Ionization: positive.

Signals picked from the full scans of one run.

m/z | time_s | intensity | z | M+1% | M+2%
219.132 | 164 | 2.1e2 | - | - | -
203.137 | 171 | 1.7e2 | - | - | -
233.147 | 171 | 1.2e2 | - | - | -
474.148 | 175 | 5.5e2 | 1 | 27 | 7
501.100 | 183 | 1.7e2 | - | - | -
231.168 | 185 | 1.1e2 | - | - | -
235.138 | 186 | 3.5e2 | - | - | -
229.152 | 187 | 9.8e1 | - | - | -
448.170 | 188 | 8.0e2 | 1 | 25 | -
205.093 | 192 | 6.2e2 | - | - | -
189.069 | 192 | 2.6e2 | - | - | -
206.100 | 192 | 1.1e2 | - | - | -
307.159 | 194 | 1.2e2 | - | - | -
561.209 | 196 | 3.0e2 | 1 | 30 | -
359.215 | 198 | 1.3e2 | 1 | 28 | -
261.138 | 200 | 9.6e1 | - | - | -
231.165 | 201 | 3.3e2 | - | - | -
158.964 | 203 | 9.9e1 | - | - | -
611.120 | 210 | 2.0e2 | - | - | -
334.027 | 213 | 8.4e1 | - | - | -
438.169 | 214 | 1.3e2 | - | - | -
279.128 | 214 | 9.0e1 | - | - | -
608.064 | 216 | 1.1e2 | - | - | -
582.117 | 216 | 2.9e3 | 1 | 32 | 7
1161.196 | 216 | 4.4e2 | 1 | 56 | -
563.107 | 216 | 2.0e2 | - | - | -
580.110 | 216 | 1.7e2 | - | - | -
613.104 | 216 | 1.2e2 | 1 | 36 | -
1741.279 | 216 | 1.1e2 | 1 | 87 | -
1214.105 | 216 | 1.0e2 | 1 | 119 | -
579.096 | 217 | 1.3e2 | - | - | -
438.168 | 218 | 1.5e2 | - | - | -
177.054 | 219 | 1.5e2 | - | - | -
467.098 | 220 | 1.6e2 | - | - | -
449.088 | 220 | 1.6e2 | - | - | -
467.091 | 220 | 1.3e2 | 1 | 34 | 8
401.140 | 222 | 1.1e2 | - | - | -
773.161 | 222 | 1.0e2 | - | - | -
408.166 | 225 | 1.0e2 | - | - | -
595.126 | 226 | 3.3e2 | 1 | 33 | -
583.121 | 228 | 1.1e3 | - | - | -
406.148 | 228 | 9.4e1 | 1 | 29 | -
1742.288 | 228 | 9.8e1 | 1 | 58 | -
579.096 | 229 | 1.2e2 | - | - | -
727.159 | 230 | 1.3e2 | 1 | 42 | -
408.164 | 231 | 1.9e2 | - | - | -
608.071 | 231 | 1.0e2 | 2 | 57 | -
582.118 | 231 | 3.3e3 | - | - | -
1161.202 | 231 | 4.3e2 | 1 | 57 | 24
563.106 | 231 | 2.7e2 | 1 | 28 | -
584.120 | 231 | 2.5e2 | 1 | 28 | -
613.104 | 231 | 2.1e2 | 1 | 29 | -
580.108 | 231 | 2.0e2 | - | - | -
1741.286 | 231 | 1.6e2 | 1 | 83 | -
1214.111 | 231 | 1.1e2 | 1 | 95 | 52
634.023 | 231 | 1.0e2 | - | - | -
245.181 | 232 | 2.3e2 | - | - | -
422.140 | 232 | 1.0e2 | - | - | -
1145.207 | 232 | 2.0e2 | 1 | 66 | 30
566.123 | 233 | 2.7e3 | 1 | 30 | 6
547.110 | 233 | 2.7e2 | - | - | -
1129.218 | 233 | 8.4e1 | - | - | -
233.082 | 233 | 1.1e2 | - | - | -
612.127 | 235 | 4.9e3 | 1 | 37 | -
449.082 | 235 | 3.8e2 | - | - | -
1221.215 | 235 | 3.0e2 | - | - | -
609.109 | 235 | 1.7e2 | - | - | -
1274.122 | 235 | 1.7e2 | 1 | 105 | -
610.112 | 236 | 3.0e2 | - | - | -
664.034 | 236 | 1.9e2 | - | - | -
665.036 | 236 | 1.8e2 | - | - | -
643.109 | 236 | 1.8e2 | 1 | 31 | -
450.093 | 236 | 9.3e1 | - | - | -
515.106 | 237 | 8.9e1 | 1 | 26 | -
757.163 | 238 | 1.4e2 | - | - | -
422.137 | 238 | 1.0e2 | - | - | -
595.127 | 239 | 6.3e2 | 1 | 30 | 13
191.144 | 241 | 9.1e1 | - | - | -
209.151 | 242 | 1.2e2 | - | - | -
653.268 | 242 | 1.2e2 | 2 | 47 | -
566.122 | 244 | 2.4e3 | 1 | 29 | 6
245.180 | 244 | 3.0e2 | 1 | 18 | -
547.112 | 244 | 1.9e2 | 1 | 28 | -
727.155 | 245 | 2.4e2 | 1 | 42 | -
340.058 | 245 | 9.0e2 | - | - | -
729.996 | 245 | 2.8e2 | - | - | -
787.169 | 245 | 1.6e2 | 1 | 38 | -
437.970 | 245 | 1.3e2 | - | - | -
433.997 | 245 | 1.2e2 | - | - | -
612.127 | 246 | 1.0e2 | - | - | -
449.072 | 247 | 3.2e3 | - | - | -
450.086 | 247 | 1.1e3 | - | - | -
448.078 | 247 | 1.6e2 | - | - | -
431.075 | 247 | 1.1e2 | - | - | -
773.136 | 248 | 1.4e2 | - | - | -
547.110 | 249 | 4.0e2 | 1 | 30 | -
1183.121 | 249 | 1.3e2 | - | - | -
1694.302 | 249 | 1.1e2 | - | - | -
618.029 | 249 | 9.7e1 | - | - | -
566.123 | 250 | 3.7e3 | 1 | 31 | 8
1129.211 | 250 | 2.1e2 | 1 | 51 | -
592.076 | 250 | 8.7e1 | 2 | 52 | -
237.186 | 255 | 9.9e1 | - | - | -
449.083 | 256 | 8.2e1 | - | - | -
617.112 | 256 | 1.1e2 | - | - | -
596.132 | 257 | 5.0e3 | 1 | 39 | 10
433.090 | 257 | 5.8e2 | - | - | -
1242.137 | 257 | 2.1e2 | 1 | 106 | 58
649.043 | 257 | 1.9e2 | 1 | 37 | -
596.870 | 257 | 1.8e2 | - | - | -
552.284 | 257 | 9.7e1 | - | - | -
648.035 | 258 | 2.4e2 | - | - | -
480.194 | 260 | 9.4e2 | 1 | 26 | 8
811.059 | 263 | 1.1e2 | - | - | -
758.147 | 263 | 4.2e3 | 1 | 31 | 9
565.122 | 263 | 3.2e2 | 1 | 36 | -
761.149 | 263 | 1.2e2 | - | - | -
756.139 | 263 | 1.1e2 | - | - | -
1513.258 | 263 | 1.1e2 | - | - | -
179.068 | 263 | 1.0e2 | - | - | -
787.148 | 265 | 6.9e3 | 1 | 35 | 12
626.141 | 265 | 5.1e3 | 1 | 36 | 10
463.099 | 265 | 3.0e2 | - | - | -
482.211 | 265 | 6.0e2 | 1 | 30 | -
678.045 | 265 | 1.6e2 | - | - | -
626.919 | 265 | 1.3e2 | - | - | -
1302.152 | 265 | 1.2e2 | - | - | -
647.118 | 265 | 8.8e1 | - | - | -
819.135 | 265 | 8.8e1 | 1 | 43 | -
1412.256 | 265 | 8.3e1 | - | - | -
679.048 | 266 | 1.6e2 | - | - | -
480.195 | 268 | 8.0e2 | 1 | 26 | -
579.140 | 268 | 8.6e1 | - | - | -
737.028 | 269 | 8.5e1 | - | - | -
482.212 | 270 | 4.1e2 | - | - | -
771.160 | 270 | 1.4e2 | - | - | -
158.965 | 270 | 1.1e2 | - | - | -
683.098 | 271 | 1.2e3 | 1 | 32 | 11
596.138 | 272 | 1.6e2 | - | - | -
579.133 | 272 | 8.3e1 | 1 | 34 | -
279.162 | 273 | 1.7e2 | - | - | -
433.090 | 273 | 9.0e2 | 1 | 25 | -
434.093 | 273 | 2.3e2 | - | - | -
757.145 | 274 | 2.9e2 | - | - | -
158.962 | 275 | 9.3e1 | - | - | -
787.149 | 276 | 2.3e2 | 1 | 46 | -
581.112 | 277 | 1.8e2 | 1 | 33 | -
347.154 | 277 | 1.4e2 | - | - | -
339.058 | 278 | 4.1e2 | - | - | -
669.122 | 279 | 3.7e2 | 1 | 30 | 12
503.162 | 279 | 9.7e2 | 1 | 25 | -
504.164 | 279 | 2.6e2 | - | - | -
311.117 | 279 | 2.5e2 | - | - | -
341.126 | 279 | 2.3e2 | - | - | -
595.130 | 279 | 1.6e2 | - | - | -
757.144 | 280 | 9.0e2 | 1 | 35 | 10
520.171 | 280 | 1.1e2 | - | - | -
787.155 | 281 | 2.4e2 | - | - | -
147.045 | 281 | 3.2e2 | 1 | 16 | -
331.142 | 281 | 1.3e2 | - | - | -
463.097 | 283 | 1.1e3 | 1 | 25 | 8
449.078 | 284 | 2.2e3 | 1 | 32 | 7
287.047 | 284 | 9.9e1 | - | - | -
339.062 | 285 | 1.8e2 | - | - | -
655.143 | 285 | 1.2e2 | - | - | -
479.092 | 286 | 7.1e2 | 1 | 25 | 6
577.122 | 287 | 9.7e1 | - | - | -
147.045 | 290 | 1.4e2 | - | - | -
855.079 | 290 | 9.7e1 | - | - | -
803.804 | 290 | 8.2e1 | - | - | -
741.149 | 291 | 6.9e3 | 1 | 44 | 13
802.171 | 291 | 4.2e3 | 1 | 34 | -
331.068 | 292 | 4.8e2 | 1 | 20 | -
493.108 | 292 | 4.7e2 | - | - | -
772.159 | 292 | 6.3e3 | 1 | 33 | 9
493.104 | 292 | 4.5e2 | - | - | -
1541.289 | 292 | 1.1e2 | 1 | 81 | -
825.071 | 293 | 1.2e2 | - | - | -
793.139 | 293 | 1.1e2 | - | - | -
655.146 | 294 | 3.8e2 | 1 | 35 | -
385.109 | 294 | 1.4e2 | - | - | -
347.060 | 294 | 1.2e2 | - | - | -
579.133 | 297 | 3.8e2 | 1 | 27 | 18
515.121 | 297 | 2.7e2 | - | - | -
567.136 | 298 | 8.3e1 | - | - | -
671.141 | 299 | 1.1e2 | 1 | 40 | -
700.145 | 300 | 1.0e2 | - | - | -
639.148 | 302 | 3.0e3 | 1 | 32 | 8
569.287 | 302 | 9.8e1 | - | - | -
701.130 | 302 | 8.3e1 | - | - | -
609.145 | 303 | 8.0e2 | 1 | 34 | -
655.142 | 303 | 8.7e1 | - | - | -
577.119 | 305 | 9.7e2 | 1 | 30 | 8
447.166 | 306 | 1.1e2 | - | - | -
625.138 | 307 | 4.1e2 | 1 | 31 | 12
741.151 | 307 | 1.2e3 | 1 | 42 | -
595.131 | 308 | 2.2e2 | - | - | -
787.153 | 308 | 1.9e2 | - | - | -
801.167 | 309 | 2.4e2 | 1 | 48 | -
771.158 | 310 | 1.1e3 | 1 | 37 | 14
588.293 | 310 | 8.4e1 | - | - | -
434.096 | 312 | 1.2e2 | - | - | -
353.072 | 314 | 5.1e2 | - | - | -
859.127 | 315 | 6.3e2 | 1 | 39 | 15
495.114 | 317 | 7.9e2 | - | - | -
493.082 | 318 | 4.8e3 | - | - | -
985.186 | 318 | 2.9e3 | 1 | 45 | 18
494.098 | 318 | 2.5e3 | - | - | -
496.106 | 318 | 1.7e2 | - | - | -
331.068 | 318 | 1.4e2 | 1 | 22 | -
1039.088 | 318 | 1.4e2 | - | - | -
757.149 | 318 | 1.1e2 | - | - | -
588.049 | 318 | 8.6e1 | - | - | -
955.175 | 319 | 3.6e2 | 1 | 46 | -
465.099 | 319 | 1.2e2 | - | - | -
464.103 | 319 | 5.7e2 | - | - | -
214.175 | 320 | 1.7e2 | - | - | -
845.156 | 320 | 1.3e2 | 1 | 49 | -
845.144 | 321 | 1.2e2 | 1 | 54 | -
493.105 | 331 | 5.8e2 | 1 | 27 | -
771.154 | 331 | 1.8e2 | 1 | 49 | -
754.200 | 331 | 1.4e2 | - | - | -
689.161 | 332 | 1.0e3 | 1 | 38 | -
719.168 | 332 | 9.6e2 | 1 | 35 | 11
515.125 | 332 | 3.3e2 | 1 | 30 | -
714.157 | 332 | 9.8e1 | - | - | -
759.165 | 332 | 9.4e1 | - | - | -
801.168 | 334 | 2.6e2 | 1 | 45 | 17
659.158 | 338 | 2.1e2 | - | - | -
719.170 | 338 | 2.0e2 | - | - | -
801.166 | 340 | 4.5e2 | 1 | 43 | -
567.140 | 341 | 1.4e2 | - | - | -
741.144 | 342 | 1.2e2 | - | - | -
689.161 | 343 | 1.1e3 | 1 | 35 | 11
771.160 | 345 | 2.3e2 | 1 | 44 | -
411.020 | 346 | 3.1e2 | - | - | -
213.146 | 346 | 9.9e1 | - | - | -
557.133 | 350 | 3.0e2 | 1 | 35 | -
1461.259 | 357 | 1.1e2 | - | - | -
158.961 | 359 | 1.2e2 | - | - | -
699.146 | 362 | 2.4e2 | 1 | 39 | 15
158.964 | 364 | 1.3e2 | - | - | -
659.155 | 364 | 1.3e2 | - | - | -
689.165 | 368 | 2.1e2 | 1 | 44 | -
287.047 | 377 | 1.3e2 | - | - | -
430.106 | 379 | 1.3e2 | - | - | -
399.183 | 379 | 8.3e1 | - | - | -
301.245 | 380 | 1.0e2 | - | - | -
481.296 | 380 | 1.6e2 | 1 | 38 | -
669.134 | 381 | 8.2e1 | - | - | -
669.146 | 381 | 8.6e1 | - | - | -
873.109 | 384 | 1.0e2 | - | - | -
761.176 | 384 | 1.7e3 | 1 | 37 | 12
557.132 | 384 | 8.0e2 | 1 | 30 | -
796.208 | 384 | 4.7e2 | 1 | 40 | 12
801.167 | 384 | 2.6e2 | 1 | 37 | -
873.119 | 384 | 1.3e2 | - | - | -
315.221 | 397 | 9.8e1 | - | - | -
549.273 | 398 | 8.3e1 | - | - | -
158.964 | 402 | 1.4e2 | - | - | -
331.064 | 425 | 1.0e3 | - | - | -
332.073 | 425 | 2.4e2 | - | - | -
527.124 | 427 | 4.9e2 | 1 | 31 | -
301.064 | 428 | 1.5e2 | - | - | -
681.374 | 429 | 2.0e2 | 1 | 41 | -
505.326 | 429 | 1.2e2 | - | - | -
257.188 | 429 | 8.8e1 | - | - | -
275.187 | 430 | 1.0e3 | - | - | -
710.322 | 430 | 1.0e3 | - | - | -
711.325 | 430 | 8.2e2 | 1 | 31 | 42
351.199 | 430 | 8.0e2 | 1 | 28 | -
293.198 | 430 | 7.8e2 | - | - | -
195.135 | 430 | 3.5e2 | 1 | 16 | -
276.198 | 430 | 2.9e2 | 1 | 16 | -
364.119 | 430 | 2.3e2 | - | - | -
383.137 | 430 | 1.8e2 | - | - | -
294.206 | 430 | 1.8e2 | - | - | -
715.330 | 430 | 1.6e2 | - | - | -
679.394 | 430 | 1.2e2 | 1 | 50 | -
385.135 | 430 | 1.0e2 | - | - | -
149.136 | 430 | 1.3e2 | - | - | -
497.118 | 432 | 8.8e1 | 1 | 37 | -
158.964 | 437 | 1.4e2 | - | - | -
527.123 | 438 | 3.0e2 | 1 | 34 | -
165.128 | 452 | 1.1e2 | - | - | -
147.121 | 452 | 8.4e1 | - | - | -
683.431 | 455 | 1.6e2 | - | - | -
719.354 | 455 | 1.8e2 | 1 | 56 | -
307.079 | 455 | 1.3e2 | - | - | -
714.351 | 456 | 1.2e3 | - | - | -
715.356 | 456 | 9.1e2 | 1 | 39 | -
295.214 | 456 | 8.5e2 | - | - | -
353.212 | 456 | 8.4e2 | 1 | 26 | -
277.206 | 456 | 5.8e2 | 1 | 20 | -
685.403 | 456 | 2.3e2 | - | - | -
507.341 | 456 | 2.0e2 | 1 | 36 | -
149.135 | 456 | 1.9e2 | - | - | -
213.146 | 456 | 1.5e2 | - | - | -
366.135 | 456 | 1.1e2 | 1 | 34 | -
177.127 | 456 | 1.0e2 | - | - | -
489.329 | 456 | 1.0e2 | - | - | -
712.354 | 456 | 9.0e1 | - | - | -
195.134 | 456 | 5.0e2 | 1 | 19 | 2
296.222 | 456 | 2.1e2 | - | - | -
385.151 | 456 | 1.6e2 | - | - | -
387.154 | 456 | 1.0e2 | 1 | 27 | -
159.119 | 456 | 9.8e1 | - | - | -
481.295 | 457 | 8.2e1 | - | - | -
485.219 | 461 | 2.1e2 | 1 | 32 | -
162.139 | 461 | 1.2e2 | - | - | -
179.137 | 462 | 7.3e2 | - | - | -
161.129 | 462 | 6.1e2 | - | - | -
483.210 | 462 | 5.3e2 | 1 | 27 | -
197.151 | 462 | 3.0e2 | - | - | -
269.077 | 462 | 2.1e2 | - | - | -
271.080 | 462 | 1.4e2 | 1 | 22 | 39
237.143 | 462 | 8.7e1 | - | - | -
482.206 | 462 | 9.2e2 | - | - | -
453.252 | 462 | 2.3e2 | - | - | -
180.146 | 462 | 1.8e2 | - | - | -
279.083 | 462 | 1.5e2 | - | - | -
487.209 | 462 | 9.3e1 | - | - | -
119.089 | 462 | 8.8e1 | - | - | -
238.062 | 463 | 1.7e2 | - | - | -
158.964 | 472 | 1.6e2 | - | - | -
257.221 | 476 | 1.3e2 | - | - | -
549.272 | 477 | 6.8e2 | 1 | 33 | 9
567.282 | 477 | 3.1e2 | 1 | 37 | -
638.199 | 477 | 1.7e2 | - | - | -
607.270 | 477 | 1.5e2 | 1 | 38 | -
639.208 | 477 | 1.4e2 | 1 | 29 | 26
531.267 | 477 | 1.3e2 | - | - | -
158.964 | 539 | 1.3e2 | - | - | -
432.218 | 546 | 2.1e2 | - | - | -
474.226 | 546 | 2.2e2 | 1 | 33 | -
418.205 | 546 | 1.7e2 | 1 | 34 | -
267.119 | 546 | 1.4e2 | 1 | 21 | -
387.157 | 547 | 1.7e3 | - | - | -
404.189 | 547 | 3.6e2 | - | - | -
105.075 | 547 | 2.3e2 | 1 | 13 | -
790.318 | 547 | 1.8e2 | 1 | 58 | -
405.197 | 547 | 9.7e1 | - | - | -
388.165 | 547 | 5.5e2 | 1 | 23 | -
409.144 | 547 | 3.7e2 | 1 | 26 | -
466.200 | 547 | 1.8e2 | 1 | 40 | -
795.280 | 547 | 1.7e2 | 1 | 59 | -
121.069 | 547 | 1.6e2 | 1 | 11 | -
158.964 | 589 | 1.0e2 | - | - | -
183.080 | 593 | 8.2e1 | - | - | -
446.234 | 604 | 8.9e1 | - | - | -
415.194 | 605 | 1.5e2 | 1 | 32 | -
460.241 | 605 | 9.8e1 | - | - | -
318.292 | 607 | 1.3e2 | - | - | -
337.225 | 610 | 2.0e2 | - | - | -
346.282 | 610 | 9.5e1 | - | - | -
390.307 | 617 | 8.6e1 | - | - | -
730.241 | 618 | 1.9e2 | 1 | 57 | -
353.254 | 619 | 5.5e2 | 1 | 25 | -
699.311 | 619 | 5.0e2 | 1 | 38 | 20
261.215 | 619 | 9.8e1 | - | - | -
660.327 | 619 | 9.1e1 | - | - | -
694.357 | 620 | 2.5e2 | 1 | 40 | 10
497.284 | 620 | 2.3e2 | 1 | 28 | -
367.132 | 620 | 1.4e2 | 2 | 36 | -
335.244 | 620 | 9.7e1 | - | - | -
381.247 | 623 | 2.5e2 | 1 | 20 | -
476.251 | 626 | 3.6e2 | 1 | 28 | -
518.292 | 629 | 1.5e3 | 1 | 32 | -
520.258 | 630 | 2.4e2 | - | - | -
705.782 | 635 | 1.9e2 | 2 | 92 | -
699.309 | 635 | 1.5e3 | 1 | 36 | 15
353.250 | 635 | 1.3e3 | 1 | 31 | 6
694.355 | 635 | 8.2e2 | 1 | 37 | 11
730.237 | 635 | 4.3e2 | - | - | -
261.215 | 635 | 3.0e2 | 1 | 24 | -
705.286 | 635 | 2.9e2 | 2 | 61 | -
1375.608 | 635 | 1.9e2 | 1 | 68 | -
704.284 | 635 | 1.9e2 | 2 | 84 | -
497.283 | 635 | 1.9e2 | 1 | 29 | -
515.290 | 635 | 1.6e2 | 1 | 31 | -
367.131 | 635 | 1.4e2 | 2 | 42 | -
708.358 | 635 | 1.4e2 | - | - | -
659.324 | 635 | 1.4e2 | - | - | -
732.248 | 635 | 9.7e1 | 1 | 71 | -
335.245 | 636 | 2.2e2 | 1 | 28 | -
677.329 | 636 | 1.0e2 | - | - | -
293.201 | 636 | 8.6e1 | - | - | -
335.247 | 636 | 2.2e2 | 1 | 28 | 5
476.249 | 640 | 1.4e3 | 1 | 28 | 6
540.278 | 643 | 1.4e2 | - | - | -
518.288 | 643 | 3.1e3 | 1 | 36 | -
492.248 | 643 | 1.5e2 | 1 | 26 | -
520.239 | 649 | 2.2e2 | 1 | 25 | -
158.965 | 651 | 8.3e1 | - | - | -
277.206 | 658 | 8.3e2 | - | - | -
278.213 | 659 | 2.1e2 | - | - | -
577.240 | 659 | 1.5e2 | - | - | -
487.221 | 666 | 1.1e2 | - | - | -
333.230 | 667 | 5.7e2 | 1 | 27 | -
527.207 | 667 | 1.2e2 | - | - | -
